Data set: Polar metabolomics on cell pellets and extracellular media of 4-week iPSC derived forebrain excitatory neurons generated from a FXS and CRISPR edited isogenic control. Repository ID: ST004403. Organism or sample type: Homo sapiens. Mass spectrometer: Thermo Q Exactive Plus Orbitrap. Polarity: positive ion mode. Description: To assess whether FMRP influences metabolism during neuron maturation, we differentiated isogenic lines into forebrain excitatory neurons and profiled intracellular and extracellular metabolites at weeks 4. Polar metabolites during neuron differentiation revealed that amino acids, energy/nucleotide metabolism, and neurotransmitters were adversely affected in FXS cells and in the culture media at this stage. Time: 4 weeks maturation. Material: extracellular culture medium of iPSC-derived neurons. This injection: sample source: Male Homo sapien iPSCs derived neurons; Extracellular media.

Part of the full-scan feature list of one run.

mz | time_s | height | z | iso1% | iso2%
208.133 | 44 | 4.6e4 | - | - | -
180.077 | 44 | 3.8e4 | - | - | -
209.154 | 44 | 3.1e4 | - | - | -
167.090 | 45 | 4.0e4 | - | - | -
198.080 | 45 | 3.4e4 | - | - | -
244.191 | 45 | 2.7e4 | - | - | -
337.296 | 47 | 5.9e4 | - | - | -
297.242 | 47 | 4.0e4 | - | - | -
232.181 | 47 | 3.4e4 | - | - | -
189.123 | 47 | 3.2e4 | - | - | -
195.138 | 47 | 3.1e4 | - | - | -
106.066 | 48 | 3.3e4 | - | - | -
186.149 | 48 | 3.0e4 | - | - | -
229.236 | 48 | 3.0e4 | - | - | -
184.097 | 48 | 2.9e4 | - | - | -
133.101 | 49 | 3.9e4 | - | - | -
205.086 | 49 | 3.3e4 | - | - | -
277.180 | 49 | 3.2e4 | - | - | -
392.287 | 49 | 3.1e4 | - | - | -
238.180 | 51 | 3.3e4 | - | - | -
156.991 | 51 | 3.3e4 | - | - | -
196.133 | 51 | 3.2e4 | - | - | -
218.104 | 51 | 2.7e4 | - | - | -
132.066 | 52 | 4.6e4 | - | - | -
822.752 | 52 | 3.7e4 | - | - | -
438.379 | 52 | 3.4e4 | - | - | -
123.075 | 52 | 3.2e4 | - | - | -
192.138 | 54 | 4.8e4 | - | - | -
100.087 | 54 | 3.8e4 | - | - | -
664.457 | 55 | 3.2e4 | - | - | -
322.910 | 55 | 3.0e4 | - | - | -
163.098 | 57 | 2.0e5 | - | - | -
194.129 | 57 | 3.6e4 | - | - | -
192.088 | 57 | 3.4e4 | - | - | -
214.108 | 57 | 3.2e4 | - | - | -
232.119 | 57 | 3.1e4 | - | - | -
151.098 | 58 | 1.5e5 | - | - | -
167.093 | 58 | 1.2e5 | - | - | -
111.067 | 58 | 5.1e4 | - | - | -
170.129 | 58 | 3.8e4 | - | - | -
270.316 | 58 | 3.5e4 | - | - | -
169.109 | 58 | 3.4e4 | - | - | -
129.139 | 58 | 3.0e4 | - | - | -
272.258 | 58 | 2.9e4 | - | - | -
200.165 | 60 | 3.1e4 | - | - | -
279.102 | 60 | 2.5e4 | - | - | -
123.081 | 61 | 4.4e4 | - | - | -
214.099 | 64 | 4.0e4 | - | - | -
400.887 | 64 | 3.2e4 | - | - | -
160.901 | 65 | 4.0e4 | - | - | -
209.165 | 65 | 3.9e4 | - | - | -
206.154 | 67 | 4.4e4 | - | - | -
117.091 | 67 | 4.3e4 | - | - | -
311.269 | 67 | 3.9e4 | - | - | -
186.185 | 67 | 3.2e4 | - | - | -
209.154 | 67 | 3.1e4 | - | - | -
257.150 | 68 | 4.9e4 | - | - | -
209.129 | 68 | 4.1e4 | - | - | -
153.114 | 68 | 4.1e4 | - | - | -
280.163 | 68 | 4.0e4 | - | - | -
150.027 | 68 | 3.9e4 | - | - | -
265.155 | 68 | 3.9e4 | - | - | -
205.086 | 68 | 3.8e4 | - | - | -
283.165 | 68 | 3.1e4 | - | - | -
332.279 | 68 | 2.9e4 | - | - | -
280.263 | 70 | 3.2e4 | - | - | -
180.077 | 70 | 3.0e4 | - | - | -
89.060 | 71 | 4.5e4 | - | - | -
144.077 | 71 | 3.7e4 | - | - | -
162.076 | 71 | 3.6e4 | - | - | -
610.183 | 71 | 3.4e4 | - | - | -
290.269 | 71 | 3.2e4 | - | - | -
256.059 | 71 | 3.0e4 | - | - | -
199.217 | 73 | 1.8e5 | - | - | -
128.090 | 74 | 3.8e4 | - | - | -
551.631 | 74 | 3.8e4 | - | - | -
340.315 | 74 | 3.8e4 | - | - | -
81.070 | 74 | 3.7e4 | - | - | -
252.159 | 74 | 3.5e4 | - | - | -
175.090 | 74 | 3.5e4 | - | - | -
87.045 | 74 | 3.4e4 | - | - | -
241.180 | 74 | 3.3e4 | - | - | -
232.119 | 74 | 3.2e4 | - | - | -
176.107 | 74 | 2.9e4 | - | - | -
168.946 | 76 | 1.1e5 | - | - | -
274.910 | 76 | 7.9e4 | - | - | -
156.991 | 76 | 6.9e4 | - | - | -
151.062 | 76 | 3.1e4 | - | - | -
188.107 | 76 | 2.9e4 | - | - | -
120.102 | 77 | 1.4e5 | - | - | -
233.078 | 77 | 4.3e4 | - | - | -
311.269 | 77 | 3.7e4 | - | - | -
76.040 | 77 | 3.1e4 | - | - | -
210.124 | 77 | 3.0e4 | - | - | -
89.055 | 80 | 3.4e4 | - | - | -
212.128 | 80 | 2.7e4 | - | - | -
180.138 | 81 | 4.0e4 | - | - | -
169.072 | 81 | 3.8e4 | - | - | -
846.291 | 81 | 3.3e4 | - | - | -
226.123 | 81 | 3.3e4 | - | - | -
